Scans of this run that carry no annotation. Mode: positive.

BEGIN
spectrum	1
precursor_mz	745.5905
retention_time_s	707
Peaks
745.5892 / 100
736.9611 / 5
705.5012 / 8
704.4384 / 3
703.5062 / 4
660.9608 / 3
660.2327 / 4
579.3445 / 4
577.3221 / 5
557.3939 / 5
524.9561 / 5
503.0724 / 4
448.2981 / 4
350.0831 / 3
226.0012 / 4
185.9874 / 6
115.9501 / 4
107.9578 / 5
END

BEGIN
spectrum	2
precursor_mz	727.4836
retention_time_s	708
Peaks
727.4769 / 100
725.5166 / 3
725.4674 / 5
725.3279 / 2
725.1516 / 2
725.0750 / 2
724.8591 / 2
724.8260 / 1
685.4268 / 2
663.5767 / 2
592.3621 / 2
431.3551 / 1
337.1198 / 1
265.0408 / 1
219.1493 / 2
173.1205 / 1
163.1174 / 1
129.9854 / 2
END

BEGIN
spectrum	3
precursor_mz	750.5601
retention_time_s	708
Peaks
713.4512 / 50
711.3759 / 18
707.4675 / 24
706.4851 / 75
705.4890 / 100
617.5075 / 19
591.2711 / 16
580.3528 / 34
579.3491 / 67
579.2996 / 22
579.2466 / 16
572.4598 / 16
568.3771 / 17
454.2171 / 16
453.2043 / 56
327.0786 / 34
177.1604 / 19
156.9857 / 21
END

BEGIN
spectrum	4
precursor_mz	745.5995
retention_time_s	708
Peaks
745.6096 / 100
743.5519 / 5
724.8680 / 5
716.3929 / 7
704.4850 / 4
620.4871 / 4
580.5002 / 4
565.3597 / 4
541.0439 / 4
525.8486 / 6
507.0315 / 4
486.0088 / 4
471.2339 / 5
458.2953 / 6
453.2500 / 5
453.2090 / 4
397.3484 / 5
135.1188 / 7
END

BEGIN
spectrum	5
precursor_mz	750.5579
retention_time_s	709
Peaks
747.6351 / 9
713.4590 / 23
713.3852 / 9
709.3828 / 13
707.5106 / 31
706.4965 / 53
705.4879 / 100
704.4401 / 12
691.4709 / 11
619.5037 / 13
615.4873 / 9
594.3604 / 9
580.3853 / 19
580.3426 / 13
579.3586 / 38
454.2327 / 9
453.2173 / 31
327.0705 / 16
END

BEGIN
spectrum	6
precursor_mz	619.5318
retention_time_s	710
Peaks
571.5562 / 49
558.1006 / 60
549.3498 / 45
540.0598 / 88
540.0164 / 100
539.9588 / 41
497.9887 / 48
478.0009 / 81
415.9549 / 60
371.2361 / 55
316.8950 / 45
310.9891 / 50
269.9325 / 47
227.9210 / 47
189.1924 / 49
184.9978 / 48
158.9590 / 48
119.9538 / 48
END

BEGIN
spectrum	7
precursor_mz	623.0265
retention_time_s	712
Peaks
623.0287 / 100
620.6281 / 18
620.3860 / 19
620.2947 / 17
579.4334 / 19
558.0275 / 25
540.0433 / 56
540.0110 / 56
539.9536 / 31
477.9958 / 21
477.9501 / 26
477.9267 / 19
458.0027 / 26
456.0155 / 18
393.9489 / 29
351.9581 / 18
289.8798 / 17
127.9995 / 16
END

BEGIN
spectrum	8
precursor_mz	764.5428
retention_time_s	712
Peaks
763.0070 / 12
728.5220 / 8
727.4903 / 100
727.3782 / 12
725.4647 / 11
725.4277 / 12
707.5198 / 11
706.4926 / 25
706.4289 / 16
705.5383 / 23
705.4870 / 23
580.3688 / 14
579.3404 / 20
506.3070 / 8
454.2305 / 9
453.2423 / 12
386.3319 / 9
172.9814 / 9
END

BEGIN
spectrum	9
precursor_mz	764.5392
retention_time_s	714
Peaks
727.4662 / 100
708.4769 / 10
706.5622 / 17
706.5016 / 30
705.4822 / 52
704.4507 / 10
593.4326 / 11
580.3493 / 14
579.3632 / 34
565.3324 / 10
563.8646 / 10
555.4749 / 10
455.2074 / 10
454.2234 / 22
453.2181 / 10
344.2912 / 10
173.0020 / 10
172.9697 / 12
END

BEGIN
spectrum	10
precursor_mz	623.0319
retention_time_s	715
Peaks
623.0367 / 86
621.3459 / 34
559.0220 / 24
540.9410 / 21
539.9933 / 100
477.9921 / 41
475.9930 / 21
456.9933 / 29
417.9838 / 27
416.0193 / 25
413.9848 / 44
353.9201 / 28
340.8312 / 28
334.9291 / 22
326.1845 / 27
312.9235 / 20
292.9452 / 20
117.9638 / 20
END

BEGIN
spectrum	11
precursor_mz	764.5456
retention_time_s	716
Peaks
762.9575 / 11
727.4886 / 100
727.3793 / 9
726.4425 / 7
707.5559 / 7
707.0217 / 8
706.5140 / 34
705.5013 / 45
580.3808 / 13
579.3461 / 24
454.2546 / 9
453.2267 / 19
453.1875 / 10
377.1976 / 7
354.1075 / 8
327.0738 / 11
274.2062 / 7
172.9733 / 9
END

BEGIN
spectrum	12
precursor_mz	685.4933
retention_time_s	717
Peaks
683.2498 / 4
619.5095 / 18
618.5178 / 30
617.6238 / 3
617.5063 / 100
616.7534 / 4
616.4781 / 7
615.4688 / 26
580.9431 / 4
349.2898 / 3
349.2471 / 4
347.2559 / 5
325.2582 / 7
299.2757 / 4
291.1765 / 5
249.0182 / 3
200.0812 / 3
133.9723 / 4
END

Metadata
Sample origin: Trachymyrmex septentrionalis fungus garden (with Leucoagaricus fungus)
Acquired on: maXis
Health: healthy
Extract: dichloromethane-methanol 2:1
Material: fungus garden
Setting: North Carolina (colony collection site)
Method: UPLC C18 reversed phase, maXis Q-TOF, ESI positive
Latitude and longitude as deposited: 34.39 N, 79.00 W
Data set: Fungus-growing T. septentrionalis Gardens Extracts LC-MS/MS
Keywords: Trachymyrmex septentrionalis
Accession: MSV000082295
